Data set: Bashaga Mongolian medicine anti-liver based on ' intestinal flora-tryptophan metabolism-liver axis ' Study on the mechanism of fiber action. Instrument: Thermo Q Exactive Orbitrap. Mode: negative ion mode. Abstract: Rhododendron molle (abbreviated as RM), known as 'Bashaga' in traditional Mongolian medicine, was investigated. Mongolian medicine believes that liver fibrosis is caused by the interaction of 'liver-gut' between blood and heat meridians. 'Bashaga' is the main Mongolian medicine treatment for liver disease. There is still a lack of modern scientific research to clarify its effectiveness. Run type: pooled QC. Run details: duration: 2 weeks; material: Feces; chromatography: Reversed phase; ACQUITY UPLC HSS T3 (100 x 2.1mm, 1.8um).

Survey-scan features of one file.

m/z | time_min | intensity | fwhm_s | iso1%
200.092 | 2.78 | 2.2e5 | 13 | -
152.034 | 2.78 | 2.0e5 | 9 | -
358.199 | 2.78 | 1.9e5 | 15 | -
202.108 | 2.78 | 1.5e5 | 13 | -
187.097 | 2.78 | 1.4e5 | 23 | -
431.094 | 2.78 | 1.4e5 | 11 | -
158.081 | 2.78 | 1.1e5 | 19 | -
249.044 | 2.78 | 1.1e5 | 23 | -
191.038 | 2.78 | 1.0e5 | 13 | -
387.189 | 2.78 | 1.0e5 | 19 | -
263.150 | 2.78 | 9.7e4 | 11 | -
286.093 | 2.78 | 8.0e4 | 25 | -
159.065 | 2.78 | 7.7e4 | 25 | -
784.150 | 2.78 | 7.6e4 | 8 | -
197.045 | 2.78 | 7.6e4 | 17 | -
314.125 | 2.78 | 7.5e4 | 9 | -
301.050 | 2.78 | 7.0e4 | 15 | -
273.146 | 2.78 | 6.8e4 | 15 | -
365.091 | 2.78 | 6.5e4 | 19 | -
315.066 | 2.78 | 6.4e4 | 21 | -
269.067 | 2.78 | 5.3e4 | 11 | -
322.095 | 2.78 | 5.2e4 | 28 | -
112.998 | 2.78 | 4.9e4 | 23 | -
214.108 | 2.81 | 2.5e5 | 15 | -
293.151 | 2.81 | 2.2e5 | 15 | -
302.172 | 2.81 | 2.2e5 | 8 | -
176.035 | 2.81 | 2.2e5 | 19 | -
305.070 | 2.81 | 2.1e5 | 30 | -
321.065 | 2.81 | 1.8e5 | 15 | -
154.050 | 2.81 | 1.8e5 | 11 | -
269.078 | 2.81 | 1.8e5 | 8 | -
201.022 | 2.81 | 1.7e5 | 11 | -
229.017 | 2.81 | 1.7e5 | 13 | -
277.129 | 2.81 | 1.7e5 | 23 | -
240.051 | 2.81 | 1.6e5 | 11 | -
273.098 | 2.81 | 1.4e5 | 19 | -
319.140 | 2.81 | 1.3e5 | 17 | -
224.056 | 2.81 | 1.2e5 | 15 | -
272.162 | 2.81 | 1.1e5 | 15 | -
159.031 | 2.81 | 1.1e5 | 11 | -
251.104 | 2.81 | 1.0e5 | 15 | -
246.044 | 2.81 | 9.9e4 | 8 | -
338.089 | 2.81 | 9.3e4 | 15 | -
285.146 | 2.81 | 9.1e4 | 19 | -
225.088 | 2.81 | 9.0e4 | 40 | -
317.125 | 2.81 | 8.6e4 | 19 | -
236.056 | 2.81 | 8.6e4 | 11 | -
328.188 | 2.81 | 8.3e4 | 13 | -
290.071 | 2.81 | 8.2e4 | 17 | -
477.181 | 2.81 | 8.0e4 | 11 | -
363.076 | 2.81 | 7.8e4 | 11 | -
312.109 | 2.81 | 7.3e4 | 15 | -
231.033 | 2.81 | 7.1e4 | 13 | -
337.141 | 2.81 | 6.8e4 | 15 | -
268.083 | 2.81 | 6.4e4 | 21 | -
367.107 | 2.81 | 6.1e4 | 13 | -
368.157 | 2.81 | 5.6e4 | 9 | -
349.187 | 2.81 | 5.3e4 | 17 | -
252.088 | 2.81 | 5.2e4 | 21 | -
113.925 | 2.81 | 4.8e4 | 19 | -
310.141 | 2.81 | 4.5e4 | 19 | -
255.062 | 2.81 | 4.0e4 | 19 | -
263.060 | 2.85 | 5.2e5 | 11 | -
267.091 | 2.85 | 4.9e5 | 8 | -
124.039 | 2.85 | 3.9e5 | 13 | -
305.971 | 2.85 | 3.7e5 | 8 | -
219.123 | 2.85 | 3.2e5 | 13 | -
228.033 | 2.85 | 2.7e5 | 11 | -
311.125 | 2.85 | 2.5e5 | 11 | -
303.156 | 2.85 | 2.4e5 | 15 | -
293.070 | 2.85 | 2.4e5 | 13 | -
193.098 | 2.85 | 1.8e5 | 8 | -
261.008 | 2.85 | 1.6e5 | 11 | -
221.093 | 2.85 | 1.5e5 | 11 | -
395.171 | 2.85 | 1.4e5 | 11 | -
166.050 | 2.85 | 1.4e5 | 21 | -
635.276 | 2.85 | 1.3e5 | 6 | -
228.087 | 2.85 | 1.2e5 | 23 | -
235.109 | 2.85 | 1.2e5 | 6 | -
229.071 | 2.85 | 1.1e5 | 32 | -
317.034 | 2.85 | 8.6e4 | 19 | -
287.060 | 2.85 | 7.9e4 | 13 | -
132.899 | 2.85 | 6.5e4 | 32 | -
169.050 | 2.85 | 6.3e4 | 21 | -
148.039 | 2.85 | 5.7e4 | 17 | -
322.141 | 2.85 | 5.6e4 | 11 | -
414.050 | 2.85 | 5.2e4 | 8 | -
306.110 | 2.85 | 4.8e4 | 8 | -
146.960 | 2.85 | 4.5e4 | 15 | -
179.034 | 2.88 | 4.3e5 | 8 | -
297.066 | 2.88 | 3.7e5 | 8 | -
284.114 | 2.88 | 3.3e5 | 11 | -
254.067 | 2.88 | 3.1e5 | 8 | -
216.087 | 2.88 | 3.0e5 | 17 | -
282.044 | 2.88 | 2.0e5 | 6 | -
283.094 | 2.88 | 1.8e5 | 11 | -
215.049 | 2.88 | 1.5e5 | 11 | -
238.072 | 2.88 | 1.5e5 | 13 | -
519.144 | 2.88 | 1.5e5 | 17 | -
365.136 | 2.88 | 1.5e5 | 8 | -
227.056 | 2.88 | 1.4e5 | 23 | -
210.040 | 2.88 | 1.3e5 | 15 | -
326.209 | 2.88 | 1.2e5 | 11 | -
284.162 | 2.88 | 1.1e5 | 15 | -
245.103 | 2.88 | 1.1e5 | 34 | -
259.028 | 2.88 | 9.2e4 | 21 | -
218.111 | 2.88 | 9.0e4 | 15 | -
309.146 | 2.88 | 8.6e4 | 15 | -
443.229 | 2.88 | 8.6e4 | 17 | -
319.049 | 2.88 | 8.2e4 | 21 | -
132.867 | 2.88 | 7.9e4 | 19 | -
224.020 | 2.88 | 7.4e4 | 9 | -
310.094 | 2.88 | 7.4e4 | 21 | -
361.162 | 2.88 | 7.3e4 | 21 | -
262.035 | 2.88 | 6.6e4 | 15 | -
292.084 | 2.88 | 6.4e4 | 13 | -
342.167 | 2.88 | 6.4e4 | 32 | -
256.119 | 2.88 | 6.3e4 | 17 | -
173.925 | 2.88 | 5.8e4 | 21 | -
374.123 | 2.88 | 4.6e4 | 11 | -
323.161 | 2.92 | 5.0e5 | 9 | -
145.049 | 2.92 | 4.9e5 | 15 | -
383.092 | 2.92 | 3.9e5 | 13 | 20
341.063 | 2.92 | 3.9e5 | 9 | -
276.099 | 2.92 | 3.4e5 | 13 | -
187.061 | 2.92 | 3.0e5 | 19 | -
175.097 | 2.92 | 2.9e5 | 11 | -
263.068 | 2.92 | 2.8e5 | 6 | -
286.003 | 2.92 | 2.3e5 | 9 | -
230.997 | 2.92 | 2.0e5 | 13 | -
356.047 | 2.92 | 2.0e5 | 15 | -
198.077 | 2.92 | 1.8e5 | 23 | -
273.044 | 2.92 | 1.3e5 | 9 | -
350.089 | 2.92 | 1.2e5 | 15 | -
197.807 | 2.92 | 1.1e5 | 11 | -
225.076 | 2.92 | 1.1e5 | 19 | -
146.965 | 2.92 | 1.1e5 | 17 | -
181.071 | 2.92 | 1.0e5 | 17 | -
379.141 | 2.92 | 1.0e5 | 17 | -
195.810 | 2.92 | 9.2e4 | 11 | -
153.018 | 2.92 | 8.9e4 | 17 | -
211.061 | 2.92 | 8.0e4 | 21 | -
146.024 | 2.92 | 7.3e4 | 11 | -
243.899 | 2.92 | 7.3e4 | 13 | -
242.103 | 2.92 | 7.1e4 | 26 | -
329.081 | 2.92 | 6.7e4 | 15 | -
486.257 | 2.92 | 5.7e4 | 11 | -
321.101 | 2.95 | 4.3e5 | 17 | 28
203.092 | 2.95 | 3.1e5 | 11 | -
147.011 | 2.95 | 2.1e5 | 9 | -
117.054 | 2.95 | 1.6e5 | 11 | -
332.078 | 2.95 | 1.5e5 | 15 | -
295.166 | 2.95 | 1.1e5 | 9 | -
232.119 | 2.95 | 1.1e5 | 40 | -
352.104 | 2.95 | 9.1e4 | 17 | -
193.054 | 2.95 | 7.3e4 | 15 | -
335.208 | 2.95 | 6.3e4 | 13 | -
451.201 | 2.95 | 3.7e4 | 17 | -
183.029 | 2.99 | 2.9e5 | 8 | -
264.088 | 2.99 | 2.7e5 | 11 | -
226.108 | 2.99 | 1.7e5 | 11 | -
261.124 | 2.99 | 1.5e5 | 13 | -
167.034 | 2.99 | 1.1e5 | 21 | -
485.112 | 2.99 | 1.0e5 | 11 | -
266.103 | 2.99 | 4.5e4 | 13 | -
243.171 | 3.02 | 4.6e5 | 11 | -
536.207 | 3.02 | 4.2e5 | 13 | 23
287.961 | 3.02 | 3.5e5 | 6 | -
301.129 | 3.02 | 3.1e5 | 21 | -
425.103 | 3.02 | 3.0e5 | 11 | -
461.185 | 3.02 | 3.0e5 | 11 | -
455.102 | 3.02 | 2.8e5 | 11 | -
277.075 | 3.02 | 2.2e5 | 15 | -
295.049 | 3.02 | 2.0e5 | 6 | -
409.281 | 3.02 | 2.0e5 | 11 | -
467.194 | 3.02 | 1.9e5 | 8 | -
189.113 | 3.02 | 1.7e5 | 17 | -
227.103 | 3.02 | 1.7e5 | 6 | -
472.277 | 3.02 | 1.6e5 | 13 | -
300.182 | 3.02 | 1.6e5 | 6 | -
257.060 | 3.02 | 1.4e5 | 11 | -
277.123 | 3.02 | 1.3e5 | 11 | -
347.080 | 3.02 | 1.1e5 | 21 | -
222.077 | 3.02 | 9.6e4 | 23 | -
215.082 | 3.02 | 9.5e4 | 8 | -
389.091 | 3.02 | 9.2e4 | 11 | -
367.143 | 3.02 | 8.6e4 | 8 | -
327.111 | 3.02 | 8.5e4 | 17 | -
317.070 | 3.02 | 8.3e4 | 21 | -
298.130 | 3.02 | 8.1e4 | 11 | -
435.130 | 3.02 | 6.5e4 | 17 | -
325.185 | 3.02 | 6.1e4 | 23 | -
284.083 | 3.02 | 5.6e4 | 13 | -
281.106 | 3.06 | 5.3e5 | 8 | -
333.101 | 3.06 | 4.9e5 | 21 | 12
257.103 | 3.06 | 4.8e5 | 23 | -
235.064 | 3.06 | 4.2e5 | 27 | -
363.159 | 3.06 | 4.0e5 | 8 | -
289.112 | 3.06 | 3.9e5 | 11 | -
161.047 | 3.06 | 3.8e5 | 6 | -
